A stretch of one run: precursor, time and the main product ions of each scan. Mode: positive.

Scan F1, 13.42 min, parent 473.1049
m/z & intensity \\
473.1008 & 100 \\
471.1044 & 95 \\
172.1152 & 80 \\
200.9574 & 23 \\
116.0523 & 21 \\
173.1136 & 19 \\
471.4872 & 17 \\
471.3327 & 16 \\
161.0897 & 14 \\
470.3930 & 14 \\

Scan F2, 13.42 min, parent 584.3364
m/z & intensity \\
584.3328 & 100 \\
282.2780 & 27 \\
172.1142 & 24 \\
156.1374 & 21 \\
268.0800 & 19 \\
150.1268 & 18 \\
582.5056 & 17 \\
395.2133 & 14 \\
300.2907 & 14 \\
455.1783 & 13 \\

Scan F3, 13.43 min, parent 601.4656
m/z & intensity \\
601.4639 & 100 \\
150.1284 & 25 \\
599.5228 & 13 \\
136.1106 & 12 \\
598.5264 & 11 \\
599.4338 & 10 \\
429.1442 & 9 \\
462.8584 & 9 \\
599.5902 & 9 \\
440.1339 & 9 \\

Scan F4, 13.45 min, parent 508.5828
m/z & intensity \\
508.5806 & 100 \\
506.4560 & 6 \\
163.1193 & 4 \\
256.3028 & 4 \\
150.9292 & 4 \\
312.0416 & 4 \\
338.1266 & 4 \\
462.6614 & 3 \\
129.9873 & 3 \\
236.0368 & 3 \\

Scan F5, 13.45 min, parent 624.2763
m/z & intensity \\
622.0267 & 100 \\
477.9846 & 16 \\
413.9717 & 12 \\
393.9691 & 12 \\
150.1286 & 11 \\
475.9952 & 11 \\
540.0016 & 11 \\
560.4946 & 9 \\
415.9675 & 7 \\
558.0240 & 7 \\

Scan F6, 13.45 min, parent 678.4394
m/z & intensity \\
678.4355 & 100 \\
463.3049 & 53 \\
150.1272 & 48 \\
464.3123 & 21 \\
489.3216 & 20 \\
200.9496 & 18 \\
675.5428 & 16 \\
264.2687 & 15 \\
640.5619 & 15 \\
139.0739 & 14 \\

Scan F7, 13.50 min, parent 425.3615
m/z & intensity \\
425.3593 & 100 \\
423.3792 & 7 \\
150.1233 & 6 \\
287.1990 & 6 \\
323.1814 & 5 \\
358.1351 & 5 \\
397.3707 & 5 \\
166.0271 & 5 \\
172.1106 & 5 \\
380.4133 & 5 \\

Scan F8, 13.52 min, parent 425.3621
m/z & intensity \\
425.3585 & 100 \\
382.1529 & 8 \\
180.9843 & 7 \\
226.9531 & 7 \\
288.0361 & 6 \\
423.3655 & 6 \\
289.2499 & 5 \\
134.9969 & 5 \\
233.1501 & 5 \\
423.2687 & 5 \\

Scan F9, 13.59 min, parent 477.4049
m/z & intensity \\
477.4035 & 100 \\
475.3243 & 23 \\
282.2806 & 11 \\
475.0959 & 8 \\
270.9780 & 8 \\
196.1275 & 7 \\
475.3828 & 6 \\
474.8249 & 5 \\
326.2263 & 5 \\
435.3590 & 5 \\

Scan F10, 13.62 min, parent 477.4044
m/z & intensity \\
475.3217 & 100 \\
256.2635 & 52 \\
153.0104 & 33 \\
439.1217 & 33 \\
475.3836 & 32 \\
210.1255 & 29 \\
443.3341 & 28 \\
437.3330 & 28 \\
114.0901 & 27 \\
135.0022 & 26 \\

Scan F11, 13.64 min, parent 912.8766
m/z & intensity \\
494.5581 & 100 \\
495.5625 & 32 \\
496.5696 & 14 \\
774.5225 & 10 \\
910.4990 & 8 \\
337.2231 & 8 \\
697.5174 & 6 \\
499.5660 & 6 \\
492.3242 & 5 \\
741.5376 & 5 \\

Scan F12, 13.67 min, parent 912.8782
m/z & intensity \\
494.5643 & 100 \\
495.5662 & 47 \\
775.5350 & 19 \\
774.5294 & 12 \\
496.5826 & 10 \\
910.7115 & 9 \\
150.1279 & 8 \\
441.2931 & 8 \\
910.5143 & 7 \\
496.3651 & 7 \\

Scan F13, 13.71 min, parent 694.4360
m/z & intensity \\
424.1386 & 100 \\
694.4315 & 90 \\
425.1427 & 31 \\
426.1454 & 31 \\
150.1274 & 30 \\
396.1443 & 25 \\
692.7282 & 19 \\
561.4978 & 19 \\
591.1195 & 16 \\
692.1103 & 15 \\

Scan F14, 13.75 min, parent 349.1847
m/z & intensity \\
349.1843 & 100 \\
167.9922 & 6 \\
347.3521 & 6 \\
206.0255 & 6 \\
150.1331 & 5 \\
164.1401 & 4 \\
347.1593 & 4 \\
175.0421 & 3 \\
345.6591 & 3 \\

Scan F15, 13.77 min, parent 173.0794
m/z & intensity \\
173.0765 & 100 \\
132.0656 & 12 \\
171.0867 & 11 \\
159.0934 & 8 \\
135.0994 & 7 \\

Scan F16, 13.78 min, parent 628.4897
m/z & intensity \\
560.4934 & 100 \\
561.5021 & 39 \\
150.1262 & 19 \\
562.5007 & 11 \\
625.5328 & 11 \\
626.6592 & 5 \\
173.0798 & 5 \\
587.4992 & 4 \\
477.3964 & 4 \\
626.5421 & 4 \\

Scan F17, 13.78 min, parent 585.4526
m/z & intensity \\
585.4439 & 100 \\
583.4228 & 51 \\
583.4783 & 43 \\
583.3726 & 39 \\
150.1226 & 37 \\
582.5170 & 29 \\
583.3163 & 28 \\
582.6080 & 24 \\
520.4878 & 22 \\
381.1080 & 21 \\

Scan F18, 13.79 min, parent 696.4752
m/z & intensity \\
560.4961 & 100 \\
694.4211 & 71 \\
561.4944 & 61 \\
424.1315 & 55 \\
150.1246 & 52 \\
425.1373 & 22 \\
562.5016 & 19 \\
426.1292 & 17 \\
494.5608 & 14 \\
694.6100 & 14 \\

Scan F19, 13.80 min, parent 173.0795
m/z & intensity \\
173.0763 & 100 \\
84.0793 & 12 \\
171.0997 & 11 \\
131.0566 & 7 \\

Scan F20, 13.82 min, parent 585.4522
m/z & intensity \\
585.4448 & 100 \\
583.4807 & 90 \\
150.1259 & 49 \\
583.4348 & 43 \\
325.2095 & 29 \\
322.2161 & 26 \\
164.1473 & 25 \\
437.7654 & 25 \\
547.4793 & 24 \\
544.4893 & 24 \\

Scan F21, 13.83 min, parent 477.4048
m/z & intensity \\
199.1795 & 100 \\
475.3214 & 52 \\
200.1816 & 37 \\
143.1179 & 26 \\
256.2645 & 26 \\
270.9738 & 20 \\
174.1119 & 18 \\
409.2201 & 16 \\
434.9788 & 16 \\
221.1597 & 16 \\

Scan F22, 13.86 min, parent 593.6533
m/z & intensity \\
590.5247 & 100 \\
591.5279 & 60 \\
173.0763 & 59 \\
553.4283 & 30 \\
590.4141 & 29 \\
328.3139 & 29 \\
551.4130 & 29 \\
552.4171 & 21 \\
217.1034 & 19 \\
555.4598 & 19 \\

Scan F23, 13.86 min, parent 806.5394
m/z & intensity \\
738.5306 & 100 \\
739.5268 & 61 \\
783.5138 & 56 \\
783.8555 & 56 \\
784.1835 & 53 \\
806.5292 & 38 \\
804.5095 & 31 \\
150.1254 & 29 \\
803.6610 & 28 \\
740.5468 & 27 \\

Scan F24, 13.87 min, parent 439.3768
m/z & intensity \\
437.2691 & 100 \\
304.2267 & 87 \\
135.0053 & 86 \\
401.0117 & 75 \\
130.9890 & 74 \\
349.2195 & 74 \\
328.3103 & 72 \\
374.3196 & 69 \\
436.3915 & 68 \\
357.1333 & 63 \\

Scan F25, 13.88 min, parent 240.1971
m/z & intensity \\
181.1580 & 100 \\
164.1488 & 84 \\
140.1097 & 72 \\
153.1560 & 59 \\
222.1790 & 57 \\
125.0937 & 55 \\
152.1026 & 55 \\
175.0325 & 52 \\
195.1251 & 52 \\
198.1390 & 50 \\

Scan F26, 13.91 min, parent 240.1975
m/z & intensity \\
181.1536 & 100 \\
152.1037 & 99 \\
125.0959 & 54 \\
180.1643 & 37 \\
215.1576 & 37 \\
107.0806 & 35 \\
173.0739 & 34 \\
95.0846 & 33 \\
98.1026 & 31 \\
124.1096 & 31 \\

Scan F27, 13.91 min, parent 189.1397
m/z & intensity \\
149.1156 & 100 \\
134.0933 & 99 \\
150.1239 & 20 \\
173.1184 & 17 \\
160.1083 & 16 \\
117.0624 & 15 \\
135.0995 & 15 \\
136.1105 & 15 \\
157.0672 & 14 \\
187.1221 & 12 \\

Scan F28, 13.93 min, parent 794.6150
m/z & intensity \\
226.9461 & 100 \\
150.1236 & 95 \\
791.5475 & 69 \\
588.5258 & 51 \\
136.1061 & 48 \\
791.7933 & 44 \\
321.1951 & 41 \\
345.1333 & 38 \\
479.2909 & 35 \\
711.3743 & 35 \\

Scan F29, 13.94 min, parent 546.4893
m/z & intensity \\
150.1216 & 100 \\
151.1319 & 77 \\
544.4648 & 70 \\
479.0121 & 49 \\
123.1141 & 48 \\
257.1908 & 42 \\
214.1490 & 40 \\
134.9976 & 40 \\
158.9611 & 39 \\
501.9203 & 39 \\

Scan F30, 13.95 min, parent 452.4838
m/z & intensity \\
228.2250 & 100 \\
450.4025 & 68 \\
450.3342 & 67 \\
135.0031 & 59 \\
229.2322 & 59 \\
270.2726 & 58 \\
88.0755 & 50 \\
105.0700 & 44 \\
256.2560 & 43 \\
318.9022 & 42 \\

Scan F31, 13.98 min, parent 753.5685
m/z & intensity \\
711.3644 & 100 \\
150.1256 & 81 \\
709.3627 & 78 \\
710.3660 & 74 \\
753.5692 & 56 \\
570.4923 & 49 \\
712.3668 & 48 \\
750.5617 & 40 \\
189.1361 & 37 \\
751.6865 & 31 \\

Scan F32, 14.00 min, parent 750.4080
m/z & intensity \\
709.3707 & 100 \\
710.3726 & 65 \\
711.3705 & 63 \\
712.3686 & 43 \\
150.1265 & 38 \\
164.0078 & 21 \\
748.5238 & 18 \\
589.5453 & 16 \\
748.5799 & 15 \\
205.1960 & 9 \\

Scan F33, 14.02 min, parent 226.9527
m/z & intensity \\
95.0919 & 100 \\
169.0809 & 94 \\
225.1498 & 89 \\
128.1457 & 77 \\
96.0764 & 72 \\
100.1090 & 65 \\
110.0621 & 65 \\
111.1160 & 65 \\
115.0553 & 63 \\
153.1485 & 61 \\

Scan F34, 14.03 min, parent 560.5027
m/z & intensity \\
560.5048 & 100 \\
558.5070 & 40 \\
150.1267 & 22 \\
518.2110 & 15 \\
333.1212 & 15 \\
216.1838 & 15 \\
422.2910 & 14 \\
237.0508 & 13 \\
525.8317 & 13 \\
310.3150 & 13 \\

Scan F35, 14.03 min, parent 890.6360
m/z & intensity \\
822.6339 & 100 \\
823.6375 & 71 \\
824.6315 & 18 \\
844.6119 & 15 \\
588.5238 & 12 \\
888.1935 & 12 \\
886.7058 & 11 \\
748.5466 & 10 \\
326.1585 & 10 \\
373.1976 & 9 \\

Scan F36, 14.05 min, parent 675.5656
m/z & intensity \\
150.1227 & 100 \\
673.5120 & 61 \\
673.5650 & 44 \\
394.2878 & 42 \\
613.5103 & 34 \\
672.6324 & 34 \\
443.0771 & 33 \\
589.5276 & 30 \\
179.0444 & 28 \\
673.5848 & 25 \\

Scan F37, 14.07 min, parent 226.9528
m/z & intensity \\
169.0395 & 100 \\
97.0990 & 92 \\
116.9490 & 90 \\
197.1074 & 86 \\
143.9530 & 84 \\
184.0908 & 77 \\
90.9733 & 75 \\
97.1214 & 74 \\
158.9637 & 67 \\
184.2012 & 67 \\

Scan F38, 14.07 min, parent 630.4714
m/z & intensity \\
150.1236 & 100 \\
628.5624 & 98 \\
628.4295 & 44 \\
627.4491 & 35 \\
151.1382 & 34 \\
628.5093 & 34 \\
378.2917 & 32 \\
264.2675 & 30 \\
122.0936 & 29 \\
172.1117 & 28 \\

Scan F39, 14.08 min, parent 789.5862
m/z & intensity \\
226.9475 & 100 \\
150.1243 & 79 \\
217.0973 & 48 \\
764.5239 & 48 \\
465.4967 & 42 \\
172.1169 & 40 \\
464.5010 & 40 \\
749.5107 & 38 \\
785.1812 & 37 \\
135.0006 & 37 \\

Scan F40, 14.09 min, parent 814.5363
m/z & intensity \\
150.1246 & 100 \\
184.0687 & 25 \\
217.1032 & 22 \\
748.5041 & 18 \\
492.5413 & 17 \\
589.5209 & 16 \\
812.4910 & 15 \\
811.6949 & 14 \\
812.6003 & 13 \\
151.1246 & 13 \\

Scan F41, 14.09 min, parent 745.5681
m/z & intensity \\
150.1235 & 100 \\
709.3625 & 93 \\
743.6345 & 29 \\
184.0707 & 22 \\
151.1277 & 21 \\
465.1405 & 15 \\
742.6298 & 15 \\
306.2465 & 15 \\
742.6917 & 15 \\
743.5549 & 14 \\

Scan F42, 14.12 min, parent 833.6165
m/z & intensity \\
150.1243 & 100 \\
794.4477 & 54 \\
172.1122 & 41 \\
795.4476 & 33 \\
796.4464 & 23 \\
830.6642 & 20 \\
652.5809 & 19 \\
830.5869 & 19 \\
363.1900 & 19 \\
151.1281 & 18 \\

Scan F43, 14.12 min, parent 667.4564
m/z & intensity \\
150.1227 & 100 \\
226.9458 & 40 \\
627.5311 & 37 \\
648.5959 & 24 \\
665.5572 & 24 \\
665.4235 & 23 \\
665.6414 & 21 \\
140.0411 & 20 \\
664.4087 & 19 \\
664.5027 & 18 \\

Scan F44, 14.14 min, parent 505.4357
m/z & intensity \\
464.3486 & 100 \\
503.3648 & 68 \\
503.5119 & 68 \\
502.4366 & 66 \\
503.3956 & 60 \\
310.3068 & 60 \\
503.3470 & 55 \\
461.3294 & 53 \\
463.3469 & 51 \\
106.0731 & 50 \\

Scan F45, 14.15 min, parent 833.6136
m/z & intensity \\
150.1270 & 100 \\
794.4557 & 68 \\
136.1051 & 40 \\
226.9493 & 39 \\
172.1145 & 33 \\
830.6870 & 32 \\
831.7316 & 30 \\
830.3453 & 24 \\
151.1351 & 24 \\
831.6678 & 24 \\

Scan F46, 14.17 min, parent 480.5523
m/z & intensity \\
310.3111 & 100 \\
270.9700 & 79 \\
478.4346 & 79 \\
216.9244 & 72 \\
238.0965 & 68 \\
218.1102 & 66 \\
226.9459 & 66 \\
312.1753 & 65 \\
329.1841 & 65 \\
333.1970 & 62 \\

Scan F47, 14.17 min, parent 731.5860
m/z & intensity \\
150.1258 & 100 \\
589.5524 & 73 \\
729.5812 & 50 \\
174.1067 & 40 \\
264.2658 & 36 \\
184.0733 & 31 \\
729.6766 & 31 \\
596.8383 & 30 \\
693.3821 & 29 \\
611.5034 & 29 \\

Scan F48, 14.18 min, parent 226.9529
m/z & intensity \\
184.2005 & 100 \\
186.1000 & 88 \\
142.1217 & 81 \\
225.1359 & 81 \\
158.9585 & 76 \\
140.9875 & 73 \\
166.1566 & 65 \\
185.1103 & 65 \\
137.1154 & 64 \\
170.0820 & 55 \\

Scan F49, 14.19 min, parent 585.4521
m/z & intensity \\
583.4172 & 100 \\
150.1259 & 89 \\
310.3055 & 45 \\
583.5110 & 37 \\
513.3763 & 35 \\
311.0190 & 35 \\
582.5753 & 33 \\
583.5762 & 33 \\
282.2761 & 31 \\
531.3879 & 29 \\

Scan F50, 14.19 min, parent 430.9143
m/z & intensity \\
226.9453 & 100 \\
167.9933 & 19 \\
158.9589 & 17 \\
335.6674 & 15 \\
90.9752 & 14 \\
429.3237 & 14 \\
164.1107 & 12 \\
190.1671 & 11 \\
252.1315 & 11 \\
162.0420 & 11 \\

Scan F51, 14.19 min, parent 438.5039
m/z & intensity \\
204.0656 & 100 \\
436.4786 & 98 \\
436.3810 & 83 \\
203.9861 & 74 \\
151.9639 & 69 \\
186.8908 & 69 \\
385.2444 & 68 \\
436.2483 & 63 \\
160.1148 & 61 \\
302.9643 & 58 \\

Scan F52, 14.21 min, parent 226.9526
m/z & intensity \\
158.9614 & 100 \\
184.2013 & 90 \\
167.1427 & 74 \\
185.1099 & 60 \\
225.2628 & 60 \\
116.9778 & 48 \\
110.1015 & 45 \\
183.0982 & 45 \\
167.1684 & 41 \\
207.1215 & 39 \\

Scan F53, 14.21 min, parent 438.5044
m/z & intensity \\
436.4068 & 100 \\
167.9902 & 81 \\
107.9653 & 66 \\
226.9476 & 65 \\
214.2476 & 62 \\
371.1504 & 56 \\
150.1299 & 53 \\
265.9580 & 53 \\
210.1023 & 52 \\
235.9821 & 52 \\

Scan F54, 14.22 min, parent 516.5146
m/z & intensity \\
150.1262 & 100 \\
516.5088 & 69 \\
514.4427 & 23 \\
473.3720 & 13 \\
243.9356 & 13 \\
244.9880 & 12 \\
278.1984 & 11 \\
134.0928 & 11 \\
449.3925 & 11 \\
226.9463 & 10 \\

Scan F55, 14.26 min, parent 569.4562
m/z & intensity \\
282.2732 & 100 \\
226.9451 & 72 \\
150.1231 & 68 \\
310.3049 & 57 \\
362.9155 & 57 \\
566.5547 & 55 \\
158.9582 & 48 \\
567.5455 & 41 \\
527.4113 & 36 \\
311.3048 & 35 \\

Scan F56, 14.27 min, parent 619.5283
m/z & intensity \\
617.5610 & 100 \\
150.1239 & 70 \\
617.4444 & 70 \\
617.4769 & 46 \\
539.9919 & 39 \\
186.9586 & 36 \\
331.9378 & 35 \\
475.9799 & 29 \\
477.9842 & 29 \\
269.9325 & 28 \\

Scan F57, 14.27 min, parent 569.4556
m/z & intensity \\
569.4486 & 100 \\
150.1267 & 29 \\
362.9194 & 18 \\
566.4626 & 18 \\
226.9487 & 17 \\
430.9073 & 16 \\
158.9604 & 15 \\
567.5821 & 15 \\
283.2588 & 15 \\
283.2811 & 15 \\

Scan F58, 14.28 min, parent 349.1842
m/z & intensity \\
164.1406 & 100 \\
209.1137 & 61 \\
347.3233 & 54 \\
281.0067 & 53 \\
347.1770 & 53 \\
264.2630 & 41 \\
347.1474 & 37 \\
282.9483 & 36 \\
265.1080 & 36 \\
347.2437 & 31 \\

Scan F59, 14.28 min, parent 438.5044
m/z & intensity \\
421.3329 & 100 \\
404.3266 & 94 \\
436.3962 & 75 \\
132.9956 & 71 \\
215.2543 & 65 \\
226.9533 & 63 \\
327.2221 & 60 \\
149.1302 & 59 \\
214.2442 & 59 \\
161.0851 & 57 \\

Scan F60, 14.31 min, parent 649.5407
m/z & intensity \\
649.5386 & 100 \\
150.1279 & 73 \\
647.6204 & 26 \\
647.4670 & 25 \\
323.2539 & 22 \\
264.2662 & 20 \\
135.1034 & 17 \\
647.5223 & 15 \\
646.6530 & 15 \\
647.5786 & 15 \\

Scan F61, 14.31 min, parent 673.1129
m/z & intensity \\
150.1279 & 100 \\
671.5312 & 28 \\
670.6356 & 25 \\
151.1343 & 25 \\
217.1116 & 21 \\
604.5288 & 21 \\
173.0808 & 21 \\
136.1103 & 20 \\
606.5517 & 19 \\
671.6128 & 17 \\

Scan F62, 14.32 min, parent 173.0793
m/z & intensity \\
173.0771 & 100 \\
145.0735 & 7 \\
146.0964 & 7 \\
159.0885 & 7 \\
133.0647 & 6 \\
131.0727 & 6 \\
135.0949 & 6 \\
159.1111 & 5 \\
171.0999 & 5 \\
144.0780 & 4 \\

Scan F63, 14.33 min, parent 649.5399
m/z & intensity \\
150.1265 & 100 \\
646.6203 & 26 \\
647.5811 & 12 \\
151.1284 & 12 \\
646.5721 & 9 \\
647.6258 & 9 \\
158.9640 & 8 \\
646.4570 & 8 \\
632.6185 & 8 \\
339.2499 & 7 \\

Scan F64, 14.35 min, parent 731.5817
m/z & intensity \\
150.1227 & 100 \\
151.1265 & 37 \\
731.5869 & 37 \\
589.5386 & 34 \\
184.0673 & 28 \\
727.5206 & 25 \\
172.1110 & 24 \\
693.5819 & 24 \\
135.0043 & 24 \\
563.5017 & 19 \\

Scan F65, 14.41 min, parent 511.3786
m/z & intensity \\
508.5813 & 100 \\
511.3768 & 48 \\
509.5842 & 43 \\
471.3710 & 10 \\
509.5012 & 10 \\
217.1025 & 9 \\
135.1151 & 9 \\
310.3287 & 8 \\
310.9952 & 8 \\
274.2757 & 7 \\

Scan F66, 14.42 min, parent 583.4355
m/z & intensity \\
150.1254 & 100 \\
483.3407 & 74 \\
282.2810 & 72 \\
581.5692 & 64 \\
580.5820 & 61 \\
581.4689 & 59 \\
537.5571 & 49 \\
187.0721 & 49 \\
580.4856 & 49 \\
543.4572 & 45 \\

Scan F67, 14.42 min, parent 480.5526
m/z & intensity \\
217.1035 & 100 \\
439.1240 & 89 \\
478.5457 & 88 \\
478.3350 & 78 \\
270.3123 & 72 \\
199.1770 & 65 \\
228.2601 & 64 \\
450.7106 & 64 \\
228.1008 & 63 \\
257.2932 & 63 \\

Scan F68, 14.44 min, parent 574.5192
m/z & intensity \\
150.1270 & 100 \\
572.5089 & 72 \\
151.1310 & 71 \\
571.5024 & 55 \\
572.2863 & 41 \\
535.3852 & 40 \\
135.0997 & 39 \\
270.9638 & 39 \\
132.9815 & 39 \\
231.0226 & 39 \\

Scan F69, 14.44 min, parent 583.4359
m/z & intensity \\
583.4287 & 100 \\
150.1281 & 18 \\
580.4666 & 17 \\
187.0689 & 17 \\
282.2759 & 15 \\
484.3430 & 12 \\
273.1960 & 11 \\
448.9337 & 11 \\
539.4246 & 11 \\
135.1044 & 10 \\

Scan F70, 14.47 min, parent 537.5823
m/z & intensity \\
537.5798 & 100 \\
284.2931 & 42 \\
535.5137 & 22 \\
150.1336 & 19 \\
535.4667 & 19 \\
492.5341 & 17 \\
226.9544 & 15 \\
534.4766 & 14 \\
316.3240 & 14 \\
469.3333 & 13 \\

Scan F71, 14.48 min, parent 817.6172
m/z & intensity \\
150.1275 & 100 \\
817.6085 & 91 \\
184.0744 & 54 \\
135.1048 & 30 \\
814.6908 & 30 \\
814.5268 & 29 \\
151.1305 & 27 \\
226.9489 & 26 \\
216.9220 & 25 \\
135.0039 & 24 \\

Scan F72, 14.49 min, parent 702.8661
m/z & intensity \\
150.1277 & 100 \\
563.5383 & 74 \\
430.9148 & 51 \\
226.9508 & 43 \\
564.5383 & 33 \\
184.0745 & 29 \\
700.6740 & 27 \\
151.1294 & 18 \\
700.5450 & 17 \\
185.0796 & 16 \\

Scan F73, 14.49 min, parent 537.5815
m/z & intensity \\
537.5774 & 100 \\
284.2940 & 48 \\
534.4874 & 32 \\
200.9537 & 30 \\
262.2579 & 24 \\
535.3284 & 23 \\
535.4825 & 22 \\
535.5211 & 21 \\
519.4962 & 18 \\
492.5374 & 17 \\

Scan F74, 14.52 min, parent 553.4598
m/z & intensity \\
553.4592 & 100 \\
551.6310 & 51 \\
550.6278 & 49 \\
264.2713 & 14 \\
150.1261 & 8 \\
226.9545 & 8 \\
534.5324 & 7 \\
284.9073 & 7 \\
158.9634 & 6 \\
352.0155 & 6 \\

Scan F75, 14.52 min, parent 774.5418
m/z & intensity \\
150.1275 & 100 \\
774.5370 & 91 \\
496.8342 & 24 \\
135.1116 & 21 \\
487.8263 & 19 \\
611.4055 & 18 \\
167.9787 & 17 \\
772.5623 & 16 \\
158.9621 & 15 \\
226.9504 & 15 \\

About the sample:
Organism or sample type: Lactobacillus fermentum
Mass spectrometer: maXis
Preparation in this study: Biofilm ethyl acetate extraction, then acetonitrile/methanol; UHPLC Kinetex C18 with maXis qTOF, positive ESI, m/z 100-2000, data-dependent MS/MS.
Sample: material: biofilm extract
Dataset: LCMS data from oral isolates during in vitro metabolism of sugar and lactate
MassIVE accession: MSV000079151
